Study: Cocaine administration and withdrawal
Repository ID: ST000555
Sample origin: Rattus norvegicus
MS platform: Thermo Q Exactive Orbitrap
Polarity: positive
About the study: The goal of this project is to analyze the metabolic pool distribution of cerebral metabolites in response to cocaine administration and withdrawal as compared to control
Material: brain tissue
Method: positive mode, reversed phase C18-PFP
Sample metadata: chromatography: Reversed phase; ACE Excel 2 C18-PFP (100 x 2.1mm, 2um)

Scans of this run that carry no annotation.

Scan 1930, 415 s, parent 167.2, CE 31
M/Z;int
95.0;5
105.0;8
107.2;16
109.2;6
120.1;58
121.1;69
123.1;22
124.2;10
125.2;13
131.1;3
135.1;30
136.1;4
138.3;13
139.1;45
140.1;6
148.2;15
149.1;100
150.1;18

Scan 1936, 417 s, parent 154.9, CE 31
M/Z;int
81.2;3
93.1;18
95.1;14
97.2;5
99.2;4
108.2;8
109.1;34
110.1;9
111.1;6
112.2;4
113.1;6
119.2;4
122.2;3
123.1;25
126.1;7
127.1;12
136.0;70
137.0;100
138.1;5

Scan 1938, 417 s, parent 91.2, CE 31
M/Z;int
73.1;100

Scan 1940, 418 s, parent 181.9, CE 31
M/Z;int
133.2;48
134.1;100
135.1;45
136.1;5
149.1;8
153.0;3
154.1;3
162.0;3
163.1;13
164.0;49

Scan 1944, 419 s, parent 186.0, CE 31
M/Z;int
77.1;7
95.1;9
100.0;3
104.0;11
110.1;32
111.1;5
120.1;13
123.2;11
125.1;3
139.1;16
140.1;6
141.0;4
142.9;21
146.0;4
149.1;4
151.1;8
153.0;5
157.2;10
167.1;53
168.3;24
169.1;48
170.1;100

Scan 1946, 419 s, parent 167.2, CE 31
M/Z;int
81.2;4
93.1;4
97.1;5
105.1;9
107.1;14
109.1;5
111.1;5
120.0;47
121.2;67
122.3;8
123.1;28
124.1;10
125.1;18
126.2;4
130.1;4
131.1;6
135.0;13
136.1;4
137.1;5
138.0;15
139.1;50
140.0;8
148.0;9
149.0;100
150.1;38

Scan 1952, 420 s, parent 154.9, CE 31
M/Z;int
81.1;4
93.1;20
95.1;13
96.2;4
97.2;6
99.2;3
108.2;6
109.1;40
110.1;11
111.1;6
112.1;4
113.1;7
122.4;3
123.1;10
126.1;6
127.1;9
136.0;64
137.1;100
138.0;5

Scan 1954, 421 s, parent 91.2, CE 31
M/Z;int
73.1;100

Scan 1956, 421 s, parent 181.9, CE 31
M/Z;int
133.1;47
134.1;100
135.1;46
136.1;5
148.9;3
153.1;3
154.1;4
161.1;3
163.3;23
164.0;72
165.1;4

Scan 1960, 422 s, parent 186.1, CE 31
M/Z;int
77.1;6
95.0;8
104.1;11
110.1;25
111.2;3
120.0;11
123.2;12
139.2;10
140.1;6
141.1;3
142.9;20
146.0;4
149.2;4
151.2;6
157.1;10
158.1;3
167.1;45
168.2;23
169.0;50
170.0;100

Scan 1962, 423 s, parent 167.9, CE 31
M/Z;int
105.1;6
107.2;5
121.2;33
122.1;10
123.2;13
125.1;7
126.2;3
135.1;4
139.1;23
140.2;18
149.1;57
150.0;100
151.1;15

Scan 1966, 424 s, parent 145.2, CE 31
M/Z;int
85.1;23
98.3;4
99.1;25
102.0;13
103.1;5
127.0;100

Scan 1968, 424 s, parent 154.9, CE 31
M/Z;int
81.2;5
93.1;17
95.1;11
97.1;4
99.1;4
108.0;7
109.1;30
110.1;10
111.1;5
112.1;4
113.2;5
119.1;4
123.1;4
126.1;6
127.1;7
136.0;100
137.1;89
138.1;4

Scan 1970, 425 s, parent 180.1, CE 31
M/Z;int
105.1;6
123.2;4
132.3;9
133.1;84
134.1;82
135.2;21
137.2;5
145.0;3
146.9;7
150.9;59
152.0;20
153.1;3
161.2;26
162.0;74
163.0;100
165.0;4

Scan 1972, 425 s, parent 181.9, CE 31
M/Z;int
133.1;50
134.1;100
135.1;50
136.2;7
153.1;3
154.1;4
162.0;3
163.3;23
164.0;79

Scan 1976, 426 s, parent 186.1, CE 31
M/Z;int
77.1;8
95.1;11
104.0;11
110.1;25
111.1;3
120.1;12
123.1;12
125.1;4
139.1;11
140.1;5
141.1;3
142.5;6
143.1;15
146.0;3
149.1;3
151.2;7
153.0;3
157.1;10
167.1;49
168.2;25
169.0;57
170.0;100

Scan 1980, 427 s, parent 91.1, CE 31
M/Z;int
73.0;100

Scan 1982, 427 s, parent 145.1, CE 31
M/Z;int
85.1;26
98.3;4
99.1;27
102.0;15
103.1;4
126.0;4
127.0;100

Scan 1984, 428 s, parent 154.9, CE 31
M/Z;int
81.1;3
93.1;21
95.2;14
96.4;3
97.2;5
99.1;4
108.1;8
109.1;41
110.2;7
111.1;6
112.1;3
113.1;6
119.1;4
123.1;4
126.1;7
127.1;8
136.0;100
137.1;94
138.1;5

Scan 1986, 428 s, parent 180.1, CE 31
M/Z;int
105.1;7
121.3;3
123.2;6
132.2;8
133.1;79
134.1;84
135.1;24
137.2;3
138.1;5
145.1;4
147.0;11
148.0;5
149.0;3
150.3;7
151.0;56
152.1;19
153.0;4
160.2;4
161.2;34
162.0;70
163.1;100
165.1;3

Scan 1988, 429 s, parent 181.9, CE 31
M/Z;int
133.2;55
134.1;100
135.1;42
136.1;7
140.0;3
153.1;3
154.2;4
162.0;4
163.2;18
164.0;90

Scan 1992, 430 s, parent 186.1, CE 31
M/Z;int
77.1;7
95.1;10
104.1;11
110.1;32
111.1;4
120.1;13
123.2;12
125.0;5
139.1;12
140.0;6
142.9;22
145.9;4
149.1;4
151.0;7
157.1;11
158.2;4
167.1;51
168.2;26
169.1;61
170.0;100

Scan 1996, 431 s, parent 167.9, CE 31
M/Z;int
81.2;3
105.1;6
107.2;10
109.2;6
111.1;5
121.1;37
122.1;17
123.2;19
124.1;4
125.2;13
126.1;6
131.2;4
139.1;31
140.2;22
141.1;4
149.1;64
150.0;100
151.1;19

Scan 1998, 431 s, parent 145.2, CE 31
M/Z;int
85.1;28
98.2;3
99.1;25
102.0;15
103.2;4
127.0;100

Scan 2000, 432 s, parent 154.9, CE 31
M/Z;int
81.1;5
93.1;24
95.2;14
97.1;5
99.1;6
108.1;5
109.1;44
110.1;12
111.2;5
112.1;3
113.2;9
119.1;3
123.2;3
126.0;8
127.0;13
136.0;86
137.1;100
138.1;4

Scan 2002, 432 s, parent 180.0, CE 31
M/Z;int
105.2;8
123.2;4
132.2;10
133.1;77
134.2;67
135.1;20
137.1;4
145.1;4
147.0;10
148.1;5
149.1;4
150.9;64
152.0;19
153.1;3
161.1;32
162.0;75
163.1;100
165.2;3

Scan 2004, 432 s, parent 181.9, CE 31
M/Z;int
133.2;50
134.1;100
135.1;42
136.2;5
162.1;4
163.3;22
164.0;68

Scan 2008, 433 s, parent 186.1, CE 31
M/Z;int
77.1;7
95.0;10
104.1;11
110.1;31
111.1;5
120.1;13
123.2;14
138.2;4
139.1;15
140.1;6
141.0;3
143.0;19
149.1;5
151.1;9
153.1;4
157.1;14
158.2;4
167.1;61
168.1;20
169.1;65
170.0;100

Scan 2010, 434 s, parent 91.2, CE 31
M/Z;int
73.1;100

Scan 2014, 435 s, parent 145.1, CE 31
M/Z;int
85.1;35
98.2;5
99.1;27
102.0;18
103.2;5
126.1;6
127.1;100
